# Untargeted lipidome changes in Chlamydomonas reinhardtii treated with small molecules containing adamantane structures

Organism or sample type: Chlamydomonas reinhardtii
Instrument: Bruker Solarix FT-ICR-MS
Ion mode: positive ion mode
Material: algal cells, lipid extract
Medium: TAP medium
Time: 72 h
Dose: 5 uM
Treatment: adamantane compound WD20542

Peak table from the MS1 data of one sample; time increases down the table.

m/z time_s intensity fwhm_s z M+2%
1928.290 2850 4.3e6 19 - -
1940.755 2855 4.9e6 14 - -
1936.571 2857 5.6e6 15 - -
1932.390 2857 5.1e6 8 - -
646.725 2863 1.8e6 7 - -
1924.108 2865 3.0e6 18 - -
646.180 2869 2.1e6 6 - -
646.201 2871 2.8e6 6 - -
1944.985 2873 2.9e6 7 - -
1932.370 2874 5.2e6 7 - -
1944.956 2874 3.1e6 30 - -
1924.075 2874 2.9e6 7 - -
1940.766 2875 4.7e6 15 - -
1940.740 2875 4.8e6 11 - -
1924.111 2877 3.0e6 13 - -
646.174 2877 2.2e6 3 - -
1936.577 2884 5.6e6 13 - -
646.218 2887 2.9e6 5 - -
1924.080 2889 2.9e6 37 - -
646.248 2890 2.4e6 3 - -
646.262 2893 2.8e6 8 - -
1932.371 2897 5.0e6 51 - -
645.796 2898 1.8e6 6 - -
646.296 2907 2.2e6 5 - -
1944.946 2907 2.9e6 33 - -
645.891 2909 2.3e6 4 - -
646.823 2909 2.0e6 4 - -
1936.546 2911 5.7e6 37 - -
645.909 2911 1.8e6 9 - -
646.398 2915 2.6e6 5 - -
646.863 2915 2.1e6 7 - -
1924.048 2919 2.9e6 9 - -
1936.512 2919 5.8e6 9 - -
1928.186 2919 4.3e6 9 - -
1924.075 2923 2.9e6 11 - -
646.323 2929 2.8e6 2 - -
1928.210 2931 4.1e6 11 - -
646.219 2931 2.6e6 4 2 -
1944.964 2933 3.0e6 5 - -
1936.574 2936 5.5e6 9 - -
1932.363 2937 5.3e6 5 - -
1928.247 2939 4.2e6 9 - -
646.790 2939 2.2e6 6 - -
1928.227 2945 4.2e6 4 - -
1932.382 2945 4.9e6 4 - -
646.330 2946 2.4e6 7 - -
645.865 2946 1.8e6 7 - -
1924.086 2951 3.0e6 16 - -
1932.376 2953 5.2e6 21 - -
1928.217 2953 4.3e6 35 - -
1944.952 2953 2.9e6 16 - -
1936.584 2953 5.6e6 5 - -
1924.117 2954 2.9e6 5 - -
1936.545 2955 5.7e6 35 - -
646.287 2957 2.6e6 2 - -
646.756 2957 2.1e6 3 - -
645.819 2957 2.0e6 7 - -
1940.744 2958 4.9e6 16 - -
646.323 2962 2.7e6 3 - -
646.872 2965 2.2e6 3 - -
646.358 2967 2.5e6 7 - -
646.722 2973 1.9e6 6 - -
1932.369 2978 5.0e6 12 - -
1940.729 2980 4.5e6 19 - -
1924.073 2981 3.0e6 19 - -
1940.768 2985 4.5e6 5 - -
1944.976 2985 2.8e6 5 - -
1932.402 2985 4.9e6 5 - -
1924.111 2987 2.8e6 5 - -
1940.733 2993 4.6e6 19 - -
1944.945 2997 2.9e6 17 - -
646.503 3000 2.1e6 5 - -
646.466 3000 2.0e6 5 - -
1936.574 3006 5.7e6 13 - -
1932.399 3006 5.1e6 13 - -
1940.765 3006 4.6e6 13 - -
646.560 3007 2.9e6 5 - -
646.097 3007 2.1e6 5 - -
646.521 3008 1.9e6 11 - -
1928.215 3009 4.3e6 13 - -
646.935 3012 2.0e6 5 - -
1928.244 3015 4.1e6 13 - -
1936.541 3016 5.7e6 11 - -
1944.952 3016 2.9e6 13 - -
1932.396 3022 5.0e6 11 - -
1940.763 3022 4.5e6 11 - -
645.908 3024 1.8e6 5 - -
645.862 3026 2.1e6 7 - -
1928.245 3028 4.3e6 8 - -
646.887 3028 2.1e6 3 - -
1924.106 3029 3.1e6 8 - -
646.458 3031 2.1e6 5 - -
1936.553 3032 5.7e6 13 - -
1944.955 3032 2.9e6 13 - -
647.050 3032 1.9e6 5 - -
646.074 3034 2.2e6 4 - -
1928.223 3042 4.3e6 13 - -
646.532 3044 2.6e6 2 - -
646.996 3044 2.1e6 4 - -
1940.787 3048 4.6e6 13 - -
1944.997 3050 2.9e6 13 - -
1928.263 3052 4.2e6 13 - -
646.426 3054 2.9e6 9 - -
646.888 3054 2.2e6 3 - -
646.394 3059 2.5e6 5 - -
646.373 3060 2.0e6 6 - -
1924.111 3062 2.9e6 23 - -
1932.397 3065 5.1e6 37 - -
645.959 3066 2.1e6 3 - -
1944.975 3068 2.9e6 37 - -
646.334 3073 2.7e6 6 - -
646.419 3075 2.2e6 5 - -
1924.086 3083 2.9e6 17 - -
810.502 3084 1.9e6 23 1 -
646.387 3086 2.8e6 4 - -
765.268 3086 1.8e6 5 - -
646.364 3088 2.3e6 8 - -
646.830 3088 1.9e6 9 - -
1940.764 3093 4.7e6 37 - -
645.944 3094 2.0e6 5 - -
1940.777 3094 4.6e6 23 - -
1936.571 3095 5.7e6 37 - -
1928.252 3096 4.3e6 23 - -
765.307 3096 1.8e6 5 - -
1936.584 3098 5.7e6 18 - -
1924.113 3098 2.9e6 23 - -
1944.987 3098 2.8e6 18 - -
645.986 3098 1.8e6 7 - -
1936.543 3103 5.7e6 7 - -
646.534 3104 2.5e6 2 - -
1940.735 3104 4.7e6 7 - -
1944.945 3104 3.0e6 7 - -
1932.409 3108 5.1e6 23 - -
646.101 3108 1.8e6 6 - -
645.993 3114 1.9e6 7 - -
1945.033 3115 3.0e6 18 - -
1936.623 3116 5.8e6 4 - -
1932.448 3116 5.2e6 4 - -
1940.817 3116 4.5e6 4 - -
1924.152 3116 2.9e6 4 - -
646.942 3125 1.8e6 6 - -
1940.831 3126 4.8e6 8 - -
646.899 3127 1.8e6 7 - -
1936.639 3130 5.7e6 9 - -
1932.465 3131 5.2e6 9 - -
1928.324 3134 4.3e6 23 - -
1945.064 3134 2.9e6 21 - -
646.236 3134 2.1e6 5 - -
646.254 3134 1.9e6 5 - -
1932.484 3136 5.1e6 21 - -
1936.660 3140 5.6e6 21 - -
646.233 3155 2.0e6 3 - -
1940.887 3156 4.5e6 16 - -
1928.360 3156 4.3e6 16 - -
645.800 3157 2.0e6 6 - -
1924.223 3158 2.9e6 15 - -
646.276 3158 2.5e6 5 - -
1945.098 3159 2.8e6 16 - -
646.767 3159 1.9e6 3 - -
1936.693 3160 5.6e6 16 - -
1945.076 3166 2.9e6 36 - -
1932.517 3168 5.0e6 16 - -
646.172 3168 2.7e6 4 - -
1936.640 3181 5.6e6 8 - -
646.570 3182 2.2e6 4 - -
1940.834 3183 4.7e6 8 - -
1928.300 3183 4.3e6 7 - -
1924.161 3183 3.0e6 7 - -
1945.044 3183 2.8e6 8 - -
646.266 3187 2.6e6 7 - -
646.735 3187 2.1e6 6 - -
1932.493 3187 5.1e6 33 - -
645.781 3187 1.9e6 7 - -
646.228 3191 2.8e6 6 - -
645.763 3191 2.1e6 6 - -
646.168 3208 2.5e6 4 - -
645.702 3208 2.1e6 3 - -
646.132 3212 2.9e6 6 - -
645.650 3216 2.1e6 5 - -
646.201 3219 2.6e6 10 - -
1940.855 3221 4.5e6 4 - -
646.648 3225 2.3e6 5 - -
645.711 3225 2.0e6 4 - -
1945.017 3225 2.8e6 5 - -
646.279 3229 2.4e6 5 - -
646.193 3229 2.0e6 5 - -
646.219 3230 2.5e6 5 - -
1936.654 3235 5.7e6 20 - -
1940.848 3235 4.6e6 21 - -
1945.059 3235 2.9e6 22 - -
646.662 3235 2.2e6 9 - -
645.729 3235 2.1e6 9 - -
646.019 3241 2.5e6 5 - -
645.650 3245 2.1e6 5 - -
646.583 3245 2.1e6 5 - -
646.178 3245 3.1e6 5 - -
1932.480 3246 5.1e6 20 - -
646.053 3250 2.7e6 7 - -
645.588 3250 2.2e6 7 - -
1928.323 3251 4.4e6 20 - -
